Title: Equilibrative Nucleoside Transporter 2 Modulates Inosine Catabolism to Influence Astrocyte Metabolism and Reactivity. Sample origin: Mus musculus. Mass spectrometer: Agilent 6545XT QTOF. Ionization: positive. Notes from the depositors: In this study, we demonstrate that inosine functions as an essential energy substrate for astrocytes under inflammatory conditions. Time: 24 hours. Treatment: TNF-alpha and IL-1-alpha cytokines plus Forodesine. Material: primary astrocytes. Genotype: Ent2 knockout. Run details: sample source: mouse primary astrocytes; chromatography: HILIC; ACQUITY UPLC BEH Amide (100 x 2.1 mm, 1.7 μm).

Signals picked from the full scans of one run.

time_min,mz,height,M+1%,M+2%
8.50,147.169,3.1e2,-,-
8.51,116.071,3.9e2,-,-
8.51,182.081,3.6e2,-,-
8.51,124.077,3.3e2,-,-
8.52,375.098,2.8e2,-,-
8.53,107.086,4.0e2,-,-
8.53,73.085,2.9e2,-,-
8.54,153.138,3.3e2,-,-
8.55,250.987,4.6e2,-,-
8.55,105.954,2.7e2,-,-
8.56,122.096,3.7e2,-,-
8.56,79.054,3.4e2,-,-
8.56,152.070,3.3e2,-,-
8.56,132.077,3.0e2,-,-
8.57,156.139,3.6e2,-,-
8.57,111.044,3.6e2,-,-
8.57,129.102,3.4e2,-,-
8.59,128.070,3.8e2,-,-
8.60,123.117,3.4e2,-,-
8.61,98.975,4.1e2,-,-
8.61,235.060,3.2e2,-,-
8.62,100.076,4.5e2,-,-
8.62,175.119,3.3e2,-,-
8.62,130.142,3.0e2,-,-
8.63,195.122,3.1e2,-,-
8.63,251.982,2.7e2,-,-
8.64,223.045,2.8e2,-,-
8.67,147.169,3.9e2,-,-
8.67,116.071,3.4e2,-,-
8.67,165.054,3.1e2,-,-
8.69,826.855,3.4e2,-,-
8.70,992.321,4.0e2,-,-
8.70,112.077,2.8e2,-,-
8.71,113.109,3.8e2,-,-
8.71,826.935,3.6e2,-,-
8.72,375.098,3.5e2,-,-
8.73,183.102,3.2e2,-,-
8.75,344.146,8.3e2,-,-
8.75,901.838,5.4e2,-,-
8.75,130.142,3.6e2,-,-
8.76,263.146,1.0e3,-,-
8.76,111.044,3.3e2,-,-
8.77,112.076,3.7e2,-,-
8.77,152.070,3.2e2,-,-
8.78,337.141,3.2e2,-,-
8.79,991.822,3.1e2,-,-
8.79,707.262,6.6e2,-,-
8.80,174.160,5.0e2,-,-
8.80,73.085,4.2e2,-,-
8.80,250.987,3.6e2,-,-
8.80,98.975,3.4e2,-,-
8.81,177.095,3.7e2,-,-
8.81,55.054,3.6e2,-,-
8.82,400.649,6.5e2,-,-
8.83,223.045,3.2e2,-,-
8.84,155.070,3.5e2,-,-
8.84,147.169,3.0e2,-,-
8.84,401.151,3.1e2,-,-
8.86,107.086,3.4e2,-,-
8.87,116.071,3.4e2,-,-
8.88,275.208,1.0e3,-,-
8.88,153.138,2.7e2,-,-
8.90,251.982,2.4e2,-,-
8.91,156.139,3.3e2,-,-
8.92,128.070,5.1e2,-,-
8.92,123.117,2.7e2,-,-
8.93,121.064,2.6e2,-,-
8.93,195.122,2.3e2,-,-
8.93,112.076,3.8e2,-,-
8.93,152.070,3.1e2,-,-
8.98,138.951,4.3e2,-,-
8.98,124.076,3.0e2,-,-
8.98,251.982,2.7e2,-,-
8.99,137.097,3.7e2,-,-
9.00,182.081,3.8e2,-,-
9.02,55.054,3.6e2,-,-
9.03,320.874,3.9e2,-,-
9.04,79.054,3.8e2,-,-
9.05,73.085,3.1e2,-,-
9.05,147.169,3.1e2,-,-
9.07,100.076,3.2e2,-,-
9.08,195.122,2.9e2,-,-
9.11,375.098,3.2e2,-,-
9.12,119.087,3.5e2,-,-
9.12,152.070,3.4e2,-,-
9.13,165.054,3.2e2,-,-
9.14,138.951,3.5e2,-,-
9.14,129.102,2.4e2,-,-
9.15,73.085,3.8e2,-,-
9.15,107.086,3.4e2,-,-
9.15,421.328,3.3e2,-,-
9.16,252.163,9.9e2,-,-
9.16,98.975,4.1e2,-,-
9.16,111.044,3.1e2,-,-
9.20,123.117,2.7e2,-,-
9.21,119.087,3.9e2,-,-
9.21,114.092,2.7e2,-,-
9.23,103.086,3.5e2,-,-
9.23,55.054,3.4e2,-,-
9.23,85.066,2.6e2,-,-
9.24,411.675,4.1e2,-,-
9.25,212.095,6.3e2,-,-
9.25,251.981,2.7e2,-,-
9.26,128.071,3.8e2,-,-
9.27,223.045,3.4e2,-,-
9.27,130.142,2.7e2,-,-
9.28,330.232,1.1e3,-,-
9.28,137.097,3.4e2,-,-
9.28,100.076,3.0e2,-,-
9.29,183.101,4.0e2,-,-
9.30,545.080,4.5e2,-,-
9.31,544.878,7.1e2,-,-
9.31,544.678,5.3e2,-,-
9.31,109.065,4.5e2,-,-
9.33,545.281,3.1e2,-,-
9.36,195.138,2.9e2,-,-
9.37,320.873,2.9e2,-,-
9.38,138.066,3.7e2,-,-
9.38,251.982,3.3e2,-,-
9.38,116.071,3.2e2,-,-
9.40,55.054,4.1e2,-,-
9.41,155.070,4.4e2,-,-
9.41,111.044,3.2e2,-,-
9.42,183.102,3.1e2,-,-
9.43,320.873,2.7e2,-,-
9.47,116.071,3.1e2,-,-
9.48,421.328,3.4e2,-,-
9.50,136.062,3.3e2,-,-
9.50,152.070,3.2e2,-,-
9.51,337.141,2.8e2,-,-
9.52,130.159,4.3e2,-,-
9.52,122.096,3.6e2,-,-
9.53,129.102,2.5e2,-,-
9.53,223.045,3.5e2,-,-
9.53,258.110,3.1e2,-,-
9.54,100.076,3.4e2,-,-
9.57,281.048,7.1e2,-,-
9.58,183.102,3.2e2,-,-
9.58,195.138,3.1e2,-,-
9.59,112.076,3.9e2,-,-
9.59,138.066,3.6e2,-,-
9.59,203.222,3.2e2,-,-
9.63,195.122,2.6e2,-,-
9.64,138.066,4.1e2,-,-
9.65,109.064,4.7e2,-,-
9.65,413.264,3.1e2,-,-
9.65,111.044,2.8e2,-,-
9.67,430.160,3.4e2,-,-
9.67,123.116,3.2e2,-,-
9.67,375.098,2.7e2,-,-
9.68,84.045,5.1e2,-,-
9.68,180.998,6.4e2,-,-
9.69,55.054,4.5e2,-,-
9.69,136.062,3.2e2,-,-
9.71,141.091,3.8e2,-,-
9.73,98.975,3.7e2,-,-
9.73,70.066,3.4e2,-,-
9.75,112.077,3.8e2,-,-
9.77,100.076,3.3e2,-,-
9.77,119.087,3.1e2,-,-
9.78,109.065,4.9e2,-,-
9.79,337.142,3.3e2,-,-
9.79,111.044,3.1e2,-,-
9.79,203.222,3.1e2,-,-
9.80,156.139,3.8e2,-,-
9.81,152.070,3.8e2,-,-
9.81,251.982,3.2e2,-,-
9.81,375.097,3.1e2,-,-
9.83,425.362,2.8e2,-,-
9.83,343.145,2.7e2,-,-
9.85,70.066,3.2e2,-,-
9.86,111.081,6.6e2,-,-
9.86,100.075,4.0e2,-,-
9.86,112.076,3.0e2,-,-
9.86,114.092,2.5e2,-,-
9.88,136.062,3.0e2,-,-
9.89,137.097,4.9e2,-,-
9.89,128.070,4.3e2,-,-
9.89,116.071,3.3e2,-,-
9.89,122.096,3.2e2,-,-
9.92,183.102,2.8e2,-,-
9.92,83.050,2.6e2,-,-
9.93,78.985,1.0e3,-,-
9.93,156.139,4.3e2,-,-
9.93,155.070,4.1e2,-,-
9.93,337.142,3.1e2,-,-
9.93,129.102,2.7e2,-,-
9.96,375.098,2.7e2,-,-
9.98,425.362,2.6e2,-,-
10.03,320.873,2.8e2,-,-
10.04,154.086,3.4e2,-,-
10.04,155.107,2.9e2,-,-
10.04,436.112,2.8e2,-,-
10.06,138.066,3.3e2,-,-
10.07,98.975,4.8e2,-,-
10.07,128.070,4.2e2,-,-
10.09,91.054,5.3e2,-,-
10.09,129.102,3.3e2,-,-
10.12,108.044,2.9e2,-,-
10.13,195.137,2.8e2,-,-
10.14,70.066,3.3e2,-,-
10.14,447.343,2.6e2,-,-
10.17,194.117,9.0e2,-,-
10.17,119.087,2.5e2,-,-
10.18,165.054,3.0e2,-,-
10.20,122.096,3.6e2,-,-
10.21,125.071,3.0e2,-,-
10.21,141.091,2.9e2,-,-
10.22,223.045,3.7e2,-,-
10.22,203.222,3.5e2,-,-
10.26,156.139,3.5e2,-,-
10.27,55.054,4.6e2,-,-
10.28,129.102,2.8e2,-,-
10.28,425.362,2.2e2,-,-
10.29,183.101,3.0e2,-,-
10.30,359.123,6.1e2,-,-
10.31,153.091,5.0e2,-,-
10.31,153.138,2.8e2,-,-
10.32,111.044,4.2e2,-,-
10.34,203.222,3.0e2,-,-
10.35,251.982,3.2e2,-,-
10.35,195.138,2.8e2,-,-
10.37,112.077,2.8e2,-,-
10.38,320.874,3.5e2,-,-
10.38,141.090,3.4e2,-,-
10.39,154.085,2.6e2,-,-
10.40,124.077,3.4e2,-,-
10.40,119.087,2.9e2,-,-
10.41,103.086,4.2e2,-,-
10.41,83.050,3.4e2,-,-
10.43,138.066,3.5e2,-,-
10.44,198.196,4.6e2,-,-
10.44,55.054,4.3e2,-,-
10.44,107.086,4.0e2,-,-
10.45,79.054,4.8e2,-,-
10.46,111.044,2.9e2,-,-
10.47,182.081,4.1e2,-,-
10.47,195.122,2.8e2,-,-
10.49,108.044,3.1e2,-,-
10.51,136.062,2.6e2,-,-
10.53,425.361,3.0e2,-,-
10.53,155.107,2.7e2,-,-
10.54,124.076,3.5e2,-,-
10.55,138.066,3.3e2,-,-
10.55,70.066,2.7e2,-,-
10.56,128.070,4.2e2,-,-
10.57,436.111,3.0e2,-,-
10.58,447.343,3.2e2,-,-
10.58,141.091,2.8e2,-,-
10.59,137.097,4.5e2,-,-
10.59,203.222,3.0e2,-,-
10.62,123.117,3.1e2,-,-
10.65,111.044,3.6e2,-,-
10.65,425.362,2.8e2,-,-
10.65,413.264,2.8e2,-,-
10.66,100.076,4.7e2,-,-
10.66,156.139,4.2e2,-,-
10.67,156.961,5.8e2,-,-
10.68,121.040,2.7e2,-,-
10.69,436.111,2.9e2,-,-
10.70,375.097,2.8e2,-,-
10.72,98.975,3.1e2,-,-
10.72,55.054,3.5e2,-,-
10.74,184.073,3.7e2,-,-
10.75,125.095,3.5e2,-,-
10.76,619.181,3.0e2,-,-
10.76,123.055,2.8e2,-,-
10.77,438.099,2.9e2,-,-
10.77,152.070,3.3e2,-,-
10.78,251.982,3.0e2,-,-
10.82,122.097,3.1e2,-,-
10.84,109.064,4.0e2,-,-
10.84,413.265,3.1e2,-,-
10.85,152.070,3.4e2,-,-
10.87,98.975,3.2e2,-,-
10.87,183.102,3.2e2,-,-
10.89,111.080,6.5e2,-,-
10.89,116.071,3.1e2,-,-
10.89,320.874,2.7e2,-,-
10.89,155.107,2.5e2,-,-
10.91,235.060,5.4e2,-,-
10.91,124.077,4.1e2,-,-
10.91,337.142,2.8e2,-,-
10.92,152.070,2.9e2,-,-
10.92,619.181,2.5e2,-,-
10.93,137.097,4.1e2,-,-
10.94,165.054,3.3e2,-,-
10.96,123.117,3.4e2,-,-
10.96,195.138,2.9e2,-,-
10.97,223.045,3.6e2,-,-
10.97,138.951,4.3e2,-,-
10.97,195.122,3.3e2,-,-
10.98,436.112,2.7e2,-,-
10.99,438.099,4.0e2,-,-
10.99,123.054,3.3e2,-,-
10.99,98.975,3.2e2,-,-
10.99,112.076,3.0e2,-,-
11.00,198.196,3.6e2,-,-
11.01,251.982,2.6e2,-,-
11.02,337.141,3.4e2,-,-
11.02,122.096,3.4e2,-,-
11.02,121.039,2.5e2,-,-
11.04,109.064,4.9e2,-,-
11.04,128.070,3.7e2,-,-
11.05,116.071,3.0e2,-,-
11.05,132.077,2.8e2,-,-
11.08,182.081,3.8e2,-,-
11.10,111.044,3.4e2,-,-
11.11,125.060,3.5e2,-,-
11.11,183.102,3.2e2,-,-
11.12,198.197,3.3e2,-,-
11.12,136.062,2.9e2,-,-
11.12,222.113,7.9e2,-,-
11.12,251.982,2.6e2,-,-
11.13,205.035,6.1e2,-,-
11.16,203.222,3.0e2,-,-
11.16,413.266,3.0e2,-,-
11.17,125.096,3.4e2,-,-
11.19,98.975,2.6e2,-,-
11.20,121.064,3.3e2,-,-
11.21,129.102,3.2e2,-,-
11.22,195.123,3.7e2,-,-
11.23,111.044,3.1e2,-,-
11.25,128.070,4.2e2,-,-
11.26,138.952,3.7e2,-,-
11.27,320.874,3.5e2,-,-
11.27,183.102,3.2e2,-,-
11.28,137.097,4.1e2,-,-
11.28,153.138,3.1e2,-,-
11.28,202.105,2.9e2,-,-
11.29,100.076,3.6e2,-,-
11.31,399.347,6.7e2,-,-
11.31,124.076,3.7e2,-,-
11.33,129.102,3.1e2,-,-
11.35,170.118,3.3e2,-,-
11.36,121.039,3.7e2,-,-
11.36,98.975,3.3e2,-,-
11.36,116.071,3.1e2,-,-
11.39,425.362,5.9e2,-,-
11.41,382.876,3.6e2,-,-
11.41,85.065,3.2e2,-,-
11.41,463.317,3.1e2,-,-
11.42,136.062,3.0e2,-,-
11.43,155.107,3.0e2,-,-
11.45,83.050,3.9e2,-,-
11.45,152.070,3.4e2,-,-
11.45,419.088,2.9e2,-,-
11.46,447.344,6.6e2,-,-
11.48,111.080,7.5e2,-,-
11.48,619.180,4.3e2,-,-
11.48,98.975,3.9e2,-,-
11.48,141.091,3.7e2,-,-
11.48,112.076,3.3e2,-,-
11.48,100.076,2.8e2,-,-
11.49,449.359,4.3e2,-,-
11.50,437.097,1.4e3,-,-
11.50,55.054,3.8e2,-,-
11.50,142.122,3.2e2,-,-
11.51,124.077,3.5e2,-,-
11.52,79.054,4.2e2,-,-
11.55,149.024,8.5e2,-,-
11.56,436.112,4.9e2,-,-
11.56,141.091,3.2e2,-,-
11.56,123.056,2.9e2,-,-
11.56,244.932,2.6e2,-,-
11.58,304.899,7.6e2,-,-
11.58,438.100,4.4e2,-,-
11.61,111.044,3.6e2,-,-
11.64,122.096,4.9e2,-,-
11.69,159.168,3.4e2,-,-
11.69,123.117,3.2e2,-,-
11.69,153.138,3.2e2,-,-
11.69,123.055,3.1e2,-,-
11.70,663.451,4.7e2,-,-
11.70,195.122,3.5e2,-,-
11.70,152.070,3.4e2,-,-
11.70,105.954,3.2e2,-,-
11.72,141.092,3.5e2,-,-
11.72,382.876,2.8e2,-,-
11.74,155.107,3.5e2,-,-
11.74,449.358,3.2e2,-,-
11.75,680.478,5.4e2,-,-
11.77,85.065,2.7e2,-,-
11.78,329.157,2.8e2,-,-
11.79,125.096,3.2e2,-,-
11.79,112.095,2.9e2,-,-
11.82,109.065,5.8e2,-,-
11.82,96.080,3.5e2,-,-
11.82,83.050,3.4e2,-,-
11.82,157.170,3.3e2,-,-
11.82,110.096,3.2e2,-,-
11.84,107.086,4.0e2,-,-
11.87,244.932,3.0e2,-,-
11.87,112.076,2.7e2,-,-
11.88,112.095,2.9e2,-,-
11.89,359.124,3.6e2,-,-
11.89,95.060,3.3e2,-,-
11.90,237.195,3.3e2,-,-
11.91,123.055,3.0e2,-,-
11.91,758.219,4.6e2,-,-
